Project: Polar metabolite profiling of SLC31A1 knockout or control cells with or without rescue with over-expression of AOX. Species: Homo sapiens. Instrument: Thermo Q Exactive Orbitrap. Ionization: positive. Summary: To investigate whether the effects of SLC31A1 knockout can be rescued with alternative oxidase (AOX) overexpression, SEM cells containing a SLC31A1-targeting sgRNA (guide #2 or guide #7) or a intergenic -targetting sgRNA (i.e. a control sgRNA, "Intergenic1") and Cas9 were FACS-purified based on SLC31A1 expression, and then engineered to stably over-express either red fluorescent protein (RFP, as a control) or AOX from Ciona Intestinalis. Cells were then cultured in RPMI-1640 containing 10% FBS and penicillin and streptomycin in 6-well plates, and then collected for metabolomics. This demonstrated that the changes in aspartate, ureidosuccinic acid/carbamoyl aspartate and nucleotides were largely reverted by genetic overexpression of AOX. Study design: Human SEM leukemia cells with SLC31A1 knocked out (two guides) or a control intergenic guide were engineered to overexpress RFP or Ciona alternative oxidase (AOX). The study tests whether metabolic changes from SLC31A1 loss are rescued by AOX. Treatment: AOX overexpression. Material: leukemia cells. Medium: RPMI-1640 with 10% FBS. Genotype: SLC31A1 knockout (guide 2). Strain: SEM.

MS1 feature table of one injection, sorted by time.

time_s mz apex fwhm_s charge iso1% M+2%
52 182.190 9.9e4 68 - - -
88 385.272 1.8e5 9 - - -
88 767.559 1.2e5 6 - - -
89 577.517 2.6e5 8 1 38 -
89 885.541 2.1e5 9 1 82 -
89 339.288 2.0e5 9 - - -
89 884.537 1.8e5 9 - - -
89 909.541 1.6e5 9 1 60 -
89 943.411 1.5e5 6 - - -
89 834.525 8.5e4 6 - - -
89 280.263 8.0e4 8 - - -
89 860.534 7.3e4 9 - - -
89 862.550 6.9e4 8 - - -
89 387.288 4.4e4 6 - - -
91 814.555 4.3e5 9 1 49 -
91 901.338 3.1e5 9 1 63 -
91 625.515 2.3e5 10 1 41 -
91 605.549 2.3e5 9 1 40 -
91 869.364 1.9e5 7 1 64 -
91 876.552 1.9e5 9 - - -
91 930.603 1.8e5 10 1 52 -
91 886.396 1.7e5 9 - - -
91 603.533 1.5e5 18 - - -
91 100.509 1.5e5 7 - - -
91 932.618 1.4e5 8 1 56 -
91 336.325 1.3e5 19 - - -
91 928.587 1.3e5 7 - - -
91 878.564 1.2e5 13 - - -
91 87.839 1.1e5 7 - - -
91 732.336 1.0e5 10 - - -
91 313.273 8.9e4 9 - - -
91 864.566 8.3e4 13 1 82 -
91 599.503 8.1e4 5 - - -
92 610.179 4.1e5 12 1 62 40
92 880.582 3.6e5 10 1 63 -
92 882.596 2.9e5 9 1 54 -
92 691.307 2.7e5 10 - - -
92 722.506 2.0e5 10 1 39 -
92 629.545 1.9e5 9 1 35 -
92 721.502 1.6e5 13 - - -
